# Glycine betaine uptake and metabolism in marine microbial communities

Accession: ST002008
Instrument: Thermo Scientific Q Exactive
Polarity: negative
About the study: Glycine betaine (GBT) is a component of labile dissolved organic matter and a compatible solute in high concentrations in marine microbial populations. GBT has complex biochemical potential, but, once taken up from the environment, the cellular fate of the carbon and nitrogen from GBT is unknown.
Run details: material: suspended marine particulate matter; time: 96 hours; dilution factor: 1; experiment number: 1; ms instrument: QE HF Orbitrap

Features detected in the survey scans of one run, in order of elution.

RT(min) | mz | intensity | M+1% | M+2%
13.96 | 130.040 | 4.3e5 | - | -
13.96 | 105.045 | 4.2e5 | - | -
13.96 | 157.051 | 3.9e5 | - | -
13.96 | 159.067 | 3.7e5 | - | -
13.96 | 118.040 | 3.5e5 | - | -
13.96 | 133.051 | 3.2e5 | - | -
13.96 | 186.078 | 2.8e5 | - | -
13.96 | 149.008 | 1.3e5 | - | -
13.97 | 150.066 | 4.2e5 | - | -
13.97 | 142.972 | 3.9e5 | - | -
13.97 | 171.067 | 3.4e5 | - | -
13.97 | 123.055 | 3.4e5 | - | -
13.97 | 336.859 | 2.2e5 | - | -
14.02 | 103.998 | 5.9e5 | - | -
14.04 | 93.033 | 2.8e5 | - | -
14.05 | 174.937 | 2.8e5 | - | -
14.07 | 123.901 | 4.9e5 | - | -
14.07 | 218.894 | 3.1e5 | - | -
14.08 | 314.877 | 6.3e5 | - | -
14.08 | 100.959 | 4.1e5 | - | -
14.08 | 95.951 | 3.6e5 | - | -
14.08 | 332.838 | 3.3e5 | - | -
14.11 | 213.073 | 2.3e5 | - | -
14.14 | 232.874 | 5.8e5 | - | -
14.14 | 73.028 | 2.5e5 | - | -
14.14 | 194.877 | 2.3e5 | - | -
14.14 | 87.008 | 1.8e5 | - | -
14.16 | 198.918 | 3.6e5 | - | -
14.16 | 114.935 | 2.9e5 | - | -
14.16 | 205.159 | 2.5e5 | - | -
14.17 | 218.905 | 4.2e5 | - | -
14.17 | 227.984 | 4.1e5 | - | -
14.17 | 60.957 | 3.8e5 | - | -
14.19 | 82.040 | 3.9e5 | - | -
14.19 | 105.045 | 3.9e5 | - | -
14.19 | 81.952 | 3.8e5 | - | -
14.19 | 133.051 | 2.6e5 | - | -
14.21 | 61.027 | 3.9e5 | - | -
14.21 | 174.937 | 2.0e5 | - | -
14.25 | 96.714 | 4.8e5 | - | -
14.25 | 339.904 | 2.2e5 | - | -
14.30 | 136.051 | 5.3e5 | - | -
14.30 | 92.024 | 5.3e5 | - | -
14.30 | 68.013 | 5.0e5 | - | -
14.30 | 130.040 | 4.4e5 | - | -
14.30 | 95.024 | 3.9e5 | - | -
14.30 | 82.029 | 3.7e5 | - | -
14.30 | 134.035 | 2.9e5 | - | -
14.33 | 157.051 | 2.6e5 | - | -
14.33 | 98.966 | 2.3e5 | - | -
14.35 | 434.814 | 3.0e5 | - | -
14.35 | 61.004 | 2.2e5 | - | -
14.35 | 125.899 | 1.1e5 | - | -
14.37 | 61.027 | 2.9e5 | - | -
14.37 | 336.859 | 2.3e5 | - | -
14.38 | 61.017 | 3.6e5 | - | -
14.38 | 60.967 | 2.2e5 | - | -
14.40 | 115.039 | 1.7e5 | - | -
14.40 | 129.091 | 1.5e5 | - | -
14.42 | 133.051 | 1.9e5 | - | -
14.43 | 196.885 | 2.6e5 | - | -
14.43 | 80.916 | 1.1e5 | - | -
14.45 | 238.879 | 1.8e5 | - | -
14.46 | 191.019 | 3.8e5 | - | -
14.48 | 166.054 | 1.3e5 | - | -
14.48 | 346.872 | 1.2e5 | - | -
14.53 | 176.932 | 2.5e5 | - | -
14.53 | 61.998 | 1.7e5 | - | -
14.53 | 242.904 | 1.4e5 | - | -
14.53 | 210.908 | 1.4e5 | - | -
14.53 | 128.967 | 1.2e5 | - | -
14.53 | 234.923 | 1.2e5 | - | -
14.56 | 227.981 | 1.4e5 | - | -
14.58 | 61.004 | 5.0e5 | - | -
14.58 | 194.930 | 1.3e5 | - | -
14.59 | 91.029 | 6.5e5 | - | -
14.59 | 130.040 | 5.5e5 | - | -
14.59 | 131.035 | 4.6e5 | - | -
14.59 | 120.056 | 4.6e5 | - | -
14.59 | 105.045 | 3.9e5 | - | -
14.59 | 134.035 | 3.9e5 | - | -
14.59 | 157.051 | 3.9e5 | - | -
14.59 | 171.067 | 3.8e5 | - | -
14.59 | 118.040 | 3.8e5 | - | -
14.59 | 92.024 | 3.4e5 | - | -
14.59 | 133.051 | 3.1e5 | - | -
14.59 | 159.067 | 2.7e5 | - | -
14.59 | 186.078 | 2.5e5 | - | -
14.59 | 147.067 | 2.1e5 | - | -
14.59 | 121.040 | 1.8e5 | - | -
14.59 | 146.071 | 1.4e5 | - | -
14.61 | 96.969 | 5.4e5 | - | -
14.61 | 65.013 | 4.7e5 | - | -
14.61 | 163.062 | 2.9e5 | - | -
14.61 | 61.027 | 2.9e5 | - | -
14.61 | 107.024 | 2.0e5 | - | -
14.61 | 210.059 | 1.7e5 | - | -
14.61 | 138.066 | 1.4e5 | - | -
14.61 | 112.998 | 1.2e5 | - | -
14.63 | 171.138 | 1.5e5 | - | -
14.63 | 97.040 | 1.2e5 | - | -
14.67 | 80.011 | 1.6e5 | - | -
14.67 | 101.023 | 1.3e5 | - | -
14.69 | 60.870 | 6.6e5 | - | -
14.69 | 158.934 | 1.2e5 | - | -
14.72 | 144.056 | 2.0e5 | - | -
14.72 | 61.998 | 1.9e5 | - | -
14.74 | 60.967 | 2.2e5 | - | -
14.75 | 92.049 | 1.3e5 | - | -
14.75 | 177.078 | 1.3e5 | - | -
14.77 | 162.067 | 2.5e5 | - | -
14.77 | 74.023 | 1.4e5 | - | -
14.77 | 137.035 | 1.3e5 | - | -
14.77 | 225.090 | 1.0e5 | - | -
14.78 | 61.027 | 3.2e5 | - | -
14.80 | 111.055 | 1.6e5 | - | -
14.80 | 114.019 | 1.5e5 | - | -
14.80 | 187.062 | 9.8e4 | - | -
14.82 | 265.911 | 1.2e5 | - | -
14.82 | 116.933 | 1.1e5 | - | -
14.85 | 256.947 | 1.1e5 | - | -
14.87 | 61.006 | 2.1e5 | - | -
14.88 | 227.982 | 1.9e5 | - | -
14.91 | 66.009 | 3.2e5 | - | -
14.91 | 147.067 | 1.8e5 | - | -
14.91 | 138.066 | 1.5e5 | - | -
14.91 | 60.973 | 1.4e5 | - | -
14.91 | 97.040 | 1.3e5 | - | -
14.93 | 68.013 | 3.6e5 | - | -
14.93 | 80.011 | 1.6e5 | - | -
14.93 | 173.083 | 1.2e5 | - | -
14.94 | 138.019 | 1.0e5 | - | -
14.97 | 172.062 | 1.1e5 | - | -
14.97 | 240.946 | 8.9e4 | - | -
14.99 | 166.054 | 1.6e5 | - | -
14.99 | 101.023 | 1.4e5 | - | -
15.04 | 348.870 | 1.5e5 | - | -
15.04 | 240.871 | 1.4e5 | - | -
15.04 | 198.956 | 1.3e5 | - | -
15.07 | 203.929 | 1.1e5 | - | -
15.07 | 116.933 | 1.0e5 | - | -
15.08 | 60.957 | 3.1e5 | - | -
15.10 | 110.035 | 2.1e5 | - | -
15.10 | 227.985 | 2.0e5 | - | -
15.13 | 162.959 | 1.0e5 | - | -
15.15 | 122.035 | 3.6e5 | - | -
15.15 | 131.035 | 3.3e5 | - | -
15.15 | 66.009 | 3.1e5 | - | -
15.15 | 95.024 | 2.8e5 | - | -
15.15 | 175.062 | 2.4e5 | - | -
15.15 | 162.067 | 1.8e5 | - | -
15.15 | 189.078 | 1.4e5 | - | -
15.15 | 99.019 | 1.3e5 | - | -
15.16 | 60.870 | 6.7e5 | - | -
15.16 | 256.911 | 1.7e5 | - | -
15.19 | 63.999 | 1.3e5 | - | -
15.23 | 60.979 | 1.8e5 | - | -
15.23 | 117.018 | 1.8e5 | - | -
15.24 | 61.998 | 2.0e5 | - | -
15.26 | 92.049 | 1.7e5 | - | -
15.27 | 114.935 | 2.0e5 | - | -
15.27 | 304.921 | 1.8e5 | - | -
15.27 | 101.023 | 1.1e5 | - | -
15.29 | 227.985 | 1.6e5 | - | -
15.30 | 112.998 | 1.0e5 | - | -
15.30 | 237.124 | 9.7e4 | - | -
15.32 | 137.940 | 1.4e5 | - | -
15.32 | 118.941 | 1.4e5 | - | -
15.32 | 176.932 | 1.3e5 | - | -
15.32 | 111.055 | 1.1e5 | - | -
15.34 | 125.899 | 1.2e5 | - | -
15.35 | 174.974 | 1.0e5 | - | -
15.35 | 97.040 | 9.5e4 | - | -
15.37 | 105.935 | 1.7e5 | - | -
15.37 | 66.009 | 1.4e5 | - | -
15.37 | 244.903 | 1.2e5 | - | -
15.37 | 90.008 | 1.1e5 | - | -
15.37 | 89.023 | 7.3e4 | - | -
15.40 | 129.091 | 9.4e4 | - | -
15.46 | 80.916 | 1.1e5 | - | -
15.46 | 118.941 | 1.0e5 | - | -
15.48 | 248.922 | 1.7e5 | - | -
15.48 | 348.870 | 1.5e5 | - | -
15.48 | 133.040 | 8.7e4 | - | -
15.49 | 61.017 | 2.8e5 | - | -
15.49 | 171.138 | 1.1e5 | - | -
15.51 | 117.928 | 9.7e4 | - | -
15.53 | 61.027 | 3.4e5 | - | -
15.54 | 118.040 | 3.8e5 | - | -
15.54 | 159.067 | 3.8e5 | - | -
15.54 | 114.019 | 1.6e5 | - | -
15.54 | 92.049 | 1.5e5 | - | -
15.54 | 97.040 | 1.4e5 | - | -
15.54 | 96.008 | 1.3e5 | - | -
15.54 | 121.040 | 1.3e5 | - | -
15.56 | 92.024 | 5.0e5 | - | -
15.56 | 163.062 | 4.6e5 | - | -
15.56 | 122.035 | 4.5e5 | - | -
15.56 | 134.035 | 4.1e5 | - | -
15.56 | 150.066 | 3.2e5 | - | -
